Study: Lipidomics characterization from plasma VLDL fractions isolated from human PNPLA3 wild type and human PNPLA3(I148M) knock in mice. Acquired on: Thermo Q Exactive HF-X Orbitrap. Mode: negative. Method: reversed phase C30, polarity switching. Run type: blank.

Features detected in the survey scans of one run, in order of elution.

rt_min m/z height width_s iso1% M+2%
25.30 1766.9499 1.1e5 16 - -
25.32 314.1093 1.4e5 16 - -
25.32 375.0985 1.4e5 4 - -
25.32 224.8859 1.3e5 20 - -
25.32 304.1268 1.2e5 8 - -
25.32 317.1579 9.4e4 4 - -
25.32 213.0991 9.3e4 17 - -
25.32 303.1322 6.7e4 5 - -
25.33 344.1193 1.9e5 7 - -
25.33 435.8945 1.7e5 6 - -
25.33 278.1111 1.7e5 9 - -
25.33 792.8617 1.5e5 8 - -
25.33 219.1096 1.4e5 6 - -
25.33 390.8710 1.4e5 16 - -
25.33 229.1307 1.3e5 10 - -
25.33 202.9180 1.1e5 10 - -
25.33 243.0603 1.1e5 7 - -
25.33 313.1137 8.0e4 4 - -
25.34 258.1213 2.0e5 10 - -
25.34 468.8976 1.5e5 6 - -
25.34 345.1536 1.5e5 7 - -
25.34 385.1472 1.3e5 10 - -
25.34 381.1509 1.3e5 8 - -
25.34 287.1480 1.3e5 9 - -
25.34 401.1412 1.3e5 9 - -
25.34 402.8855 1.2e5 8 - -
25.34 285.9676 1.1e5 8 - -
25.34 275.1368 1.1e5 6 - -
25.34 536.8854 1.1e5 5 - -
25.34 566.9037 9.9e4 4 - -
25.34 255.1099 9.0e4 16 - -
25.34 242.1257 8.9e4 4 - -
25.36 429.1726 2.1e5 8 - -
25.36 353.9551 2.0e5 33 - -
25.36 514.8939 1.8e5 5 - -
25.36 333.1535 1.7e5 8 - -
25.36 266.9104 1.7e5 8 - -
25.36 443.2015 1.7e5 8 - -
25.36 363.0041 1.6e5 6 - -
25.36 413.1414 1.5e5 5 - -
25.36 498.9167 1.5e5 5 - -
25.36 582.8820 1.4e5 8 - -
25.36 276.1317 1.3e5 4 - -
25.36 411.2117 1.3e5 8 - -
25.36 430.9920 1.3e5 4 - -
25.36 373.1848 1.3e5 7 - -
25.36 270.1212 1.2e5 9 - -
25.36 368.1690 1.2e5 5 - -
25.36 216.1122 1.2e5 5 - -
25.36 860.8495 1.1e5 4 - -
25.36 361.1851 1.1e5 6 - -
25.36 334.8980 1.1e5 7 - -
25.36 604.8731 1.1e5 5 - -
25.36 227.9004 1.0e5 7 - -
25.36 361.1489 1.0e5 11 - -
25.36 396.8920 1.0e5 4 - -
25.36 401.1794 9.1e4 4 - -
25.36 239.9029 8.4e4 16 - -
25.36 365.1350 7.9e4 8 - -
25.36 425.2280 7.7e4 5 - -
25.36 325.1271 7.6e4 6 - -
25.37 386.1799 1.9e5 6 - -
25.37 339.1791 1.9e5 4 - -
25.37 369.1535 1.9e5 8 - -
25.37 367.9072 1.9e5 8 - -
25.37 441.2221 1.9e5 4 - -
25.37 385.1850 1.9e5 4 - -
25.37 411.1619 1.8e5 8 - -
25.37 295.0162 1.8e5 6 - -
25.37 259.1052 1.6e5 8 - -
25.37 1365.9749 1.5e5 15 - -
25.37 249.0236 1.5e5 22 - -
25.37 373.1477 1.5e5 8 - -
25.37 441.1721 1.4e5 8 - -
25.37 355.1742 1.4e5 10 - -
25.37 416.1906 1.4e5 4 - -
25.37 301.1635 1.3e5 7 - -
25.37 325.1636 1.3e5 6 - -
25.37 415.2069 1.3e5 4 - -
25.37 311.1480 1.2e5 6 - -
25.37 400.1959 1.2e5 7 - -
25.37 318.1421 1.2e5 4 - -
25.37 315.1794 1.2e5 5 - -
25.37 356.1693 1.2e5 6 - -
25.37 200.9191 1.2e5 20 - -
25.37 471.2331 1.2e5 5 - -
25.37 208.0726 1.1e5 12 - -
25.37 349.8753 1.0e5 16 - -
25.37 484.1782 1.0e5 5 - -
25.37 672.8608 9.4e4 4 - -
25.37 453.1719 9.1e4 4 - -
25.37 288.1316 7.5e4 4 - -
25.37 410.1800 7.2e4 9 - -
25.37 485.2117 7.0e4 4 - -
25.37 428.1904 6.2e4 5 - -
25.37 297.9037 6.1e4 6 - -
25.39 439.1566 1.9e5 7 - -
25.39 387.1642 1.9e5 8 - -
25.39 379.1508 1.8e5 16 - -
25.39 317.9659 1.7e5 7 - -
25.39 321.1323 1.7e5 7 - -
25.39 439.2067 1.4e5 7 - -
25.39 441.1359 1.3e5 10 - -
25.39 425.1412 1.3e5 11 - -
25.39 398.1800 1.2e5 9 - -
25.39 236.1140 1.2e5 4 - -
25.39 383.1688 1.2e5 4 - -
25.39 487.2283 1.1e5 3 - -
25.39 358.1852 1.0e5 4 - -
25.39 455.2019 1.0e5 5 - -
25.39 323.1477 9.9e4 7 - -
25.39 235.9333 8.9e4 8 - -
25.39 254.9170 8.9e4 4 - -
25.39 345.1037 8.6e4 5 - -
25.39 297.1687 7.7e4 5 - -
25.39 414.1746 7.1e4 3 - -
25.39 343.9954 6.8e4 5 - -
25.39 397.1966 6.5e4 6 - -
25.40 276.9737 2.1e5 4 - -
25.40 260.9164 1.7e5 5 - -
25.40 273.0849 1.7e5 10 - -
25.40 348.8597 1.4e5 8 - -
25.40 228.9056 1.0e5 10 - -
25.40 328.9044 8.6e4 4 - -
25.40 247.9830 8.5e4 17 - -
25.40 634.8910 7.6e4 8 - -
25.42 288.9368 1.6e5 9 - -
25.42 285.9093 1.3e5 15 - -
25.42 301.8890 1.2e5 12 - -
25.42 204.9403 9.4e4 13 - -
25.42 237.9307 7.3e4 16 - -
25.43 245.0893 1.3e5 7 - -
25.43 272.9595 1.3e5 10 - -
25.43 242.1766 8.6e4 15 - -
25.43 201.1346 6.5e4 5 - -
25.45 288.1403 1.6e5 10 - -
25.46 303.8871 1.2e5 13 - -
25.46 235.9193 8.6e4 5 - -
25.48 248.9403 2.1e5 9 - -
25.49 317.0824 6.4e4 10 - -
25.51 219.8784 1.7e5 12 - -
25.51 216.8795 1.4e5 23 - -
25.51 265.0714 1.2e5 27 - -
25.51 221.8788 1.1e5 19 - -
25.51 217.8654 1.1e5 10 - -
25.51 218.8779 9.8e4 14 - -
25.51 227.8941 7.2e4 9 - -
25.51 213.9188 6.9e4 9 - -
25.51 250.1602 6.5e4 10 - -
25.52 215.8684 1.7e5 6 - -
25.52 239.9499 1.2e5 13 - -
25.55 220.8775 1.6e5 21 - -
25.55 369.1036 5.9e4 13 - -
25.60 236.9299 1.4e5 43 - -
25.66 508.8769 6.4e4 44 - -
25.74 272.8992 7.0e4 56 - -
25.75 226.9179 7.5e4 18 - -
25.77 372.9018 1.6e5 22 - -
25.80 570.8475 5.9e4 28 - -
25.84 440.8897 1.1e5 18 - -
25.88 434.8725 8.3e4 17 - -
25.88 217.1123 6.9e4 27 - -
25.90 502.8606 8.2e4 20 - -
25.92 248.9496 1.1e5 13 - -
25.97 303.9141 2.0e5 9 - -
25.97 249.0511 1.5e5 8 - -
25.97 217.8654 1.5e5 6 - -
25.97 227.8942 1.2e5 8 - -
25.97 317.9658 9.6e4 4 - -
26.00 249.0019 1.5e5 32 - -
26.00 390.8719 8.1e4 13 - -
26.01 248.9449 1.3e5 38 - -
26.03 248.7307 1.1e5 10 - -
26.03 365.8848 7.6e4 21 - -
26.33 248.9441 1.1e5 3 - -
26.42 248.9451 9.2e4 16 - -
26.56 1865.9367 6.0e4 23 - -
26.61 249.0495 2.1e5 7 - -
26.66 249.9640 6.1e4 48 - -
26.66 212.9791 5.9e4 108 - -
26.75 248.9038 2.1e5 5 - -
26.90 248.9409 1.0e5 21 - -
26.91 248.8960 1.1e5 12 - -
27.08 248.9050 1.8e5 5 - -
27.11 224.8869 6.2e4 6 - -
27.20 1765.9451 6.9e4 50 - -
27.23 200.9192 1.5e5 98 - -
27.23 256.8813 6.2e4 69 - -
27.28 249.0061 1.0e5 20 - -
27.29 248.9449 1.0e5 21 - -
27.34 249.0495 2.1e5 13 - -
27.38 245.9892 7.0e4 17 - -
27.43 202.9181 1.3e5 92 - -
27.43 248.9404 1.2e5 25 - -
27.49 249.2137 6.1e4 40 - -
27.56 225.8973 1.3e5 6 - -
27.56 324.8693 1.1e5 14 - -
27.56 232.9317 1.1e5 5 - -
27.56 224.8859 8.8e4 23 - -
27.56 303.9139 7.1e4 8 - -
